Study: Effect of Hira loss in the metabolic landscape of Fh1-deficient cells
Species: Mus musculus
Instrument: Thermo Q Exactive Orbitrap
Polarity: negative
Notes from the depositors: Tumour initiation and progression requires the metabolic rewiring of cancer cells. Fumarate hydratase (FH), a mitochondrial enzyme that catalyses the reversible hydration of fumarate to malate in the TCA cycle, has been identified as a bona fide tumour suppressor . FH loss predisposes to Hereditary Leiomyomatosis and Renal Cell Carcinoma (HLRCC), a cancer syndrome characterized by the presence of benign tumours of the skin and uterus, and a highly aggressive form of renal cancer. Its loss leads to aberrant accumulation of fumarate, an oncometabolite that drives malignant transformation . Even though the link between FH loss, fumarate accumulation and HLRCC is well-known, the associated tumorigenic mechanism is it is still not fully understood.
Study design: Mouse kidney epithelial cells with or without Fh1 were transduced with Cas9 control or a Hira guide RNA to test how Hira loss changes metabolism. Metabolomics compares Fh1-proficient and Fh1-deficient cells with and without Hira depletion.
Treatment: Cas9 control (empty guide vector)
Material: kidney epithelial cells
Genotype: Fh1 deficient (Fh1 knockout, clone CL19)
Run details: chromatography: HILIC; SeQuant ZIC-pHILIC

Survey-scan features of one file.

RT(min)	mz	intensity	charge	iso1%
1.68	185.065	1.7e5	-	-
1.68	217.072	1.4e5	-	-
1.68	326.125	1.3e5	-	-
1.68	97.030	9.9e4	-	-
1.68	244.100	9.8e4	-	-
1.68	716.525	9.4e4	-	-
1.70	187.007	6.7e5	-	-
1.70	283.083	1.6e5	-	-
1.70	219.102	1.5e5	-	-
1.70	328.141	1.5e5	-	-
1.70	202.073	1.3e5	-	-
1.70	216.060	1.3e5	-	-
1.70	295.083	1.2e5	-	-
1.70	117.056	1.1e5	-	-
1.70	196.062	1.1e5	-	-
1.70	120.046	9.9e4	-	-
1.70	125.025	9.8e4	-	-
1.70	158.054	9.7e4	-	-
1.70	273.099	9.2e4	-	-
1.70	207.114	9.2e4	-	-
1.70	241.092	8.7e4	-	-
1.70	396.167	8.4e4	-	-
1.70	244.091	8.3e4	-	-
1.71	141.075	3.2e5	-	-
1.71	125.900	1.7e5	-	-
1.71	111.009	1.5e5	-	-
1.71	174.077	1.3e5	-	-
1.71	167.054	1.2e5	-	-
1.71	94.038	1.2e5	-	-
1.71	257.067	1.1e5	-	-
1.71	392.070	1.0e5	-	-
1.71	122.033	9.5e4	-	-
1.71	114.056	8.8e4	-	-
1.71	90.971	8.3e4	-	-
1.71	128.072	7.6e4	-	-
1.71	140.011	7.4e4	-	-
1.73	353.050	8.3e5	1	22
1.73	189.041	3.2e5	-	-
1.73	222.792	1.3e5	-	-
1.73	268.740	1.3e5	-	-
1.73	96.978	1.2e5	-	-
1.73	196.073	1.0e5	-	-
1.73	166.046	9.5e4	-	-
1.73	83.014	9.2e4	-	-
1.73	317.140	7.8e4	-	-
1.73	133.052	7.6e4	-	-
1.73	126.056	7.4e4	-	-
1.75	123.902	4.5e5	-	-
1.75	159.066	3.8e5	-	-
1.75	99.056	1.4e5	-	-
1.75	290.091	1.2e5	-	-
1.75	219.165	1.1e5	-	-
1.75	129.033	1.0e5	-	-
1.75	158.046	8.5e4	-	-
1.75	298.030	7.5e4	-	-
1.75	105.019	6.9e4	-	-
1.77	216.088	3.1e5	-	-
1.77	192.034	2.5e5	-	-
1.77	203.104	1.6e5	-	-
1.77	266.741	1.5e5	-	-
1.77	184.109	1.3e5	-	-
1.77	485.141	1.1e5	-	-
1.77	79.956	9.1e4	-	-
1.77	188.057	8.4e4	-	-
1.77	139.052	7.0e4	-	-
1.79	105.961	6.2e5	-	-
1.79	102.056	3.7e5	-	-
1.79	105.936	1.9e5	-	-
1.79	224.791	1.1e5	-	-
1.79	250.037	9.5e4	-	-
1.79	168.059	8.6e4	-	-
1.79	162.023	8.4e4	-	-
1.79	169.124	7.9e4	-	-
1.79	245.123	6.7e4	-	-
1.81	136.992	4.0e5	-	-
1.81	143.916	1.7e5	-	-
1.81	110.072	1.1e5	-	-
1.81	199.073	8.4e4	-	-
1.81	155.083	7.8e4	-	-
1.81	148.034	7.6e4	-	-
1.81	176.818	6.9e4	-	-
1.83	146.046	4.6e5	-	-
1.83	164.036	3.1e5	-	-
1.83	130.051	3.0e5	-	-
1.83	343.065	9.2e4	-	-
1.83	141.003	8.3e4	-	-
1.85	160.062	4.7e5	-	-
1.85	169.850	1.5e5	-	-
1.85	167.852	1.1e5	-	-
1.85	93.001	8.4e4	-	-
1.85	140.036	8.2e4	-	-
1.87	118.051	5.3e5	-	-
1.87	213.056	4.6e5	1	15
1.87	78.919	2.0e5	-	-
1.87	219.165	9.0e4	-	-
1.87	98.967	8.1e4	-	-
1.89	142.917	1.0e5	-	-
1.89	107.934	8.2e4	-	-
1.91	256.087	1.1e5	-	-
1.91	155.002	7.3e4	-	-
1.93	234.158	1.5e5	-	-
1.93	127.051	1.3e5	-	-
1.93	140.920	1.1e5	-	-
1.93	355.099	6.7e4	-	-
1.95	154.064	9.6e4	-	-
1.95	116.035	8.5e4	-	-
1.97	149.001	1.9e5	-	-
1.99	217.083	8.5e5	1	10
1.99	154.948	2.2e5	-	-
1.99	203.002	1.2e5	-	-
1.99	330.172	6.9e4	-	-
2.00	154.037	2.8e5	-	-
2.00	173.958	1.2e5	-	-
2.00	174.955	8.4e4	-	-
2.00	887.564	7.1e4	-	-
2.02	103.999	6.6e5	-	-
2.02	357.049	4.8e5	1	17
2.02	93.019	9.4e4	-	-
2.02	232.925	9.0e4	-	-
2.10	75.025	1.4e5	-	-
2.10	219.165	1.1e5	-	-
2.12	314.940	8.4e4	-	-
2.14	108.996	3.0e5	-	-
2.14	133.087	1.2e5	-	-
2.14	141.924	7.0e4	-	-
2.14	125.061	6.9e4	-	-
2.16	172.992	1.9e5	-	-
2.18	74.992	1.2e5	-	-
2.18	244.171	8.3e4	-	-
2.18	125.900	7.0e4	-	-
2.20	75.026	1.5e5	-	-
2.22	75.011	5.6e5	-	-
2.22	74.991	1.7e5	-	-
2.22	145.124	1.3e5	-	-
2.24	316.937	8.9e4	-	-
2.28	98.949	1.5e5	-	-
2.28	100.946	7.1e4	-	-
2.30	194.906	2.3e5	-	-
2.30	760.515	9.9e4	-	-
2.31	313.079	7.2e4	-	-
2.33	75.010	6.8e5	-	-
2.33	75.011	4.3e5	-	-
2.33	75.012	1.9e5	-	-
2.33	191.129	7.0e4	-	-
2.35	239.060	2.3e5	-	-
2.35	284.268	1.0e5	-	-
2.35	166.041	8.4e4	-	-
2.37	188.987	5.9e5	-	-
2.37	149.097	1.1e5	-	-
2.37	75.012	8.5e4	-	-
2.39	279.234	8.7e4	-	-
2.39	241.051	8.2e4	-	-
2.39	99.022	6.7e4	-	-
2.41	185.028	7.3e4	-	-
2.43	281.249	7.3e5	1	18
2.43	307.167	2.4e5	1	21
2.43	219.171	2.2e5	1	19
2.43	164.083	2.0e5	-	-
2.43	207.012	1.8e5	-	-
2.43	219.165	1.3e5	-	-
2.43	269.249	9.0e4	-	-
2.43	221.155	8.3e4	-	-
2.43	241.218	7.6e4	-	-
2.45	283.265	5.5e5	-	-
2.45	105.990	1.5e5	-	-
2.45	133.066	1.1e5	-	-
2.45	134.895	7.5e4	-	-
2.47	227.202	2.4e5	-	-
2.47	189.132	2.1e5	-	-
2.47	418.188	1.7e5	-	-
2.47	177.092	1.4e5	-	-
2.47	277.145	7.6e4	-	-
2.47	180.034	7.1e4	-	-
2.47	171.078	6.9e4	-	-
2.47	762.550	6.7e4	-	-
2.49	138.020	9.2e5	1	8
2.49	444.200	5.3e5	1	25
2.49	86.000	2.0e5	-	-
2.49	235.122	1.2e5	-	-
2.49	297.244	1.1e5	-	-
2.49	208.098	7.6e4	-	-
2.49	350.898	6.9e4	-	-
2.51	171.103	3.9e5	-	-
2.51	356.172	1.1e5	-	-
2.51	169.834	7.4e4	-	-
2.51	236.106	6.6e4	-	-
2.53	135.971	7.5e5	-	-
2.53	342.135	3.2e5	1	23
2.53	109.041	3.2e5	-	-
2.53	137.025	2.2e5	-	-
2.53	294.180	2.1e5	-	-
2.53	132.868	1.3e5	-	-
2.53	776.546	1.3e5	-	-
2.53	492.348	1.1e5	-	-
2.53	256.087	1.0e5	-	-
2.53	199.007	1.0e5	-	-
2.53	868.572	1.0e5	-	-
2.53	749.543	9.4e4	-	-
2.53	148.052	8.9e4	-	-
2.53	169.066	7.7e4	-	-
2.53	169.124	7.3e4	-	-
2.55	269.104	8.3e5	1	12
2.55	806.593	7.6e5	1	48
2.55	83.025	4.8e5	-	-
2.55	185.082	4.6e5	-	-
2.55	794.556	3.6e5	1	39
2.55	194.119	3.6e5	-	-
2.55	804.578	3.5e5	1	47
2.55	873.672	2.9e5	-	-
2.55	325.157	2.8e5	1	25
2.55	874.620	2.3e5	1	41
2.55	198.955	1.9e5	-	-
2.55	317.140	1.8e5	-	-
2.55	449.179	1.8e5	-	-
2.55	779.565	1.8e5	1	72
2.55	262.145	1.8e5	-	-
2.55	761.548	1.7e5	-	-
2.55	461.161	1.7e5	-	-
2.55	99.020	1.5e5	-	-
2.55	149.001	1.3e5	-	-
2.55	267.110	1.3e5	-	-
2.55	735.532	1.2e5	-	-
2.55	842.557	1.2e5	-	-
2.55	273.077	1.1e5	-	-
2.55	616.473	1.1e5	-	-
2.55	91.030	1.1e5	-	-
2.55	82.030	1.1e5	-	-
2.55	845.641	1.1e5	-	-
2.55	93.009	1.0e5	-	-
2.55	272.093	1.0e5	-	-
2.55	873.608	1.0e5	-	-
2.55	361.261	9.9e4	-	-
2.55	831.596	9.4e4	-	-
2.55	673.483	9.4e4	-	-
2.55	834.624	8.5e4	-	-
2.55	336.147	8.5e4	-	-
2.55	347.151	7.7e4	-	-
2.55	166.062	7.7e4	-	-
2.55	81.046	7.1e4	-	-
2.55	716.525	7.1e4	-	-
2.57	386.183	8.6e5	1	21
2.57	227.093	7.8e5	-	-
2.57	584.359	7.1e5	-	-
2.57	114.936	6.6e5	-	-
2.57	152.072	5.4e5	-	-
2.57	116.929	5.4e5	-	-
2.57	239.093	5.2e5	-	-
2.57	210.077	4.8e5	-	-
2.57	252.136	4.7e5	-	-
2.57	328.156	4.5e5	-	-
2.57	464.316	3.3e5	-	-
2.57	141.067	2.6e5	-	-
2.57	311.170	2.6e5	-	-
2.57	325.185	2.5e5	-	-
2.57	275.093	2.3e5	-	-
2.57	832.609	2.3e5	-	-
2.57	261.114	2.1e5	-	-
2.57	385.151	1.8e5	-	-
2.57	210.114	1.6e5	-	-
2.57	270.099	1.6e5	-	-
2.57	197.082	1.6e5	-	-
2.57	871.657	1.5e5	-	-
2.57	788.547	1.3e5	-	-
2.57	314.141	1.2e5	-	-
2.57	297.154	1.2e5	-	-
2.57	266.152	9.9e4	-	-
2.57	173.118	9.7e4	-	-
2.57	856.608	7.6e4	-	-
2.59	254.104	7.9e5	-	-
2.59	597.306	7.9e5	-	-
2.59	248.081	6.9e5	-	-
2.59	260.130	5.5e5	-	-
2.59	157.087	4.8e5	-	-
2.59	480.311	4.1e5	-	-
2.59	205.051	3.4e5	-	-
2.59	131.072	3.0e5	-	-
2.59	113.061	2.4e5	-	-
2.59	130.931	2.0e5	-	-
2.59	255.088	2.0e5	-	-
2.59	317.125	1.9e5	-	-
2.59	215.093	1.8e5	-	-
2.59	196.062	1.6e5	-	-
2.59	111.045	1.6e5	-	-
2.59	99.009	1.5e5	-	-
2.59	173.082	1.5e5	-	-
2.59	247.138	1.4e5	-	-
2.59	180.067	1.2e5	-	-
2.59	153.092	1.1e5	-	-
2.59	398.183	9.5e4	-	-
2.59	145.087	9.5e4	-	-
2.59	277.109	9.4e4	-	-
2.59	149.061	8.0e4	-	-
2.59	196.098	7.9e4	-	-
2.59	340.120	7.6e4	-	-
2.59	187.098	6.9e4	-	-
2.61	448.365	9.3e5	-	-
2.61	211.062	9.0e5	-	-
2.61	205.065	8.0e5	-	-
2.61	226.109	8.0e5	-	-
2.61	153.072	7.8e5	-	-
2.61	173.046	7.4e5	-	-
2.61	599.322	7.3e5	-	-
2.61	243.088	7.2e5	-	-
2.61	185.046	6.6e5	-	-
2.61	236.093	6.5e5	-	-
2.61	170.082	6.3e5	-	-
2.61	224.093	5.6e5	-	-
2.61	181.070	5.3e5	-	-
2.61	123.057	4.9e5	-	-
2.61	99.056	4.8e5	-	-
2.61	181.062	4.4e5	-	-
2.61	143.072	4.1e5	-	-
2.61	187.109	4.0e5	-	-
2.61	117.056	3.8e5	-	-
2.61	231.136	3.8e5	-	-
2.61	240.088	3.2e5	-	-
2.61	114.020	3.0e5	-	-
2.61	164.036	3.0e5	-	-
2.61	252.088	1.6e5	-	-
2.61	125.036	1.6e5	-	-
2.61	259.083	1.5e5	-	-
2.61	344.151	1.4e5	-	-
2.61	203.093	1.3e5	-	-
2.61	99.045	1.3e5	-	-
2.61	154.051	1.2e5	-	-
2.61	645.452	9.1e4	-	-
2.61	134.865	8.6e4	-	-
2.63	85.029	8.8e5	-	-
2.63	123.902	5.8e5	-	-
2.63	156.067	5.7e5	-	-
2.63	217.120	5.3e5	-	-
2.63	125.900	2.3e5	-	-
2.63	258.146	1.9e5	-	-
2.65	137.036	6.5e5	-	-
2.65	192.034	6.1e5	-	-
2.65	352.157	4.6e5	-	-
2.65	121.052	4.6e5	-	-
2.65	357.048	4.4e5	-	-
2.65	132.057	4.2e5	-	-
2.65	134.036	2.3e5	-	-
2.65	133.052	2.2e5	-	-
2.65	145.051	1.7e5	-	-
2.65	127.040	1.5e5	-	-
2.65	122.036	1.5e5	-	-
2.65	92.025	1.4e5	-	-
2.65	219.089	1.2e5	-	-
2.65	186.078	1.2e5	-	-
2.65	202.073	1.0e5	-	-
2.65	504.192	8.9e4	-	-
2.65	108.022	8.2e4	-	-
2.65	198.078	7.8e4	-	-
2.66	345.127	5.0e5	-	-
2.66	350.018	1.1e5	-	-
2.66	379.155	1.0e5	-	-
2.66	427.290	9.7e4	-	-
2.66	107.934	9.7e4	-	-
2.66	503.208	8.9e4	-	-
2.66	172.062	8.6e4	-	-
2.66	158.046	8.3e4	-	-
2.66	127.052	8.0e4	-	-
2.66	282.098	7.2e4	-	-
2.68	150.056	5.5e5	-	-
2.68	201.088	2.1e5	-	-
2.68	162.023	2.0e5	-	-
2.68	297.110	1.4e5	-	-
2.68	145.014	1.2e5	-	-
2.68	178.816	1.2e5	-	-
2.68	194.046	9.5e4	-	-
2.68	138.056	9.5e4	-	-
2.68	267.092	8.5e4	-	-
2.68	114.056	7.9e4	-	-
2.70	103.040	1.7e5	-	-
2.70	94.993	6.9e4	-	-
2.70	143.916	6.8e4	-	-
2.72	105.936	2.0e5	-	-
2.72	221.094	1.0e5	-	-
2.72	219.187	8.7e4	-	-
2.72	241.051	8.0e4	-	-
2.74	204.067	2.6e5	-	-
2.74	355.099	1.1e5	-	-
2.74	189.077	7.2e4	-	-
2.76	125.900	1.3e5	-	-
2.76	176.818	8.0e4	-	-
2.76	166.045	7.3e4	-	-
2.78	172.958	7.7e5	-	-
2.78	118.051	1.9e5	-	-
2.78	250.037	1.1e5	-	-
2.80	160.062	6.6e5	1	8
2.80	219.165	1.0e5	-	-
2.80	128.030	7.7e4	-	-
2.80	140.920	7.6e4	-	-
2.82	252.088	2.3e5	-	-
2.82	186.041	9.5e4	-	-
2.82	236.060	9.4e4	-	-
2.84	128.942	9.6e4	-	-
2.84	173.958	9.3e4	-	-
2.86	456.237	1.4e5	-	-
2.86	218.114	1.4e5	-	-
2.86	142.917	7.7e4	-	-
2.88	347.147	8.5e5	1	17
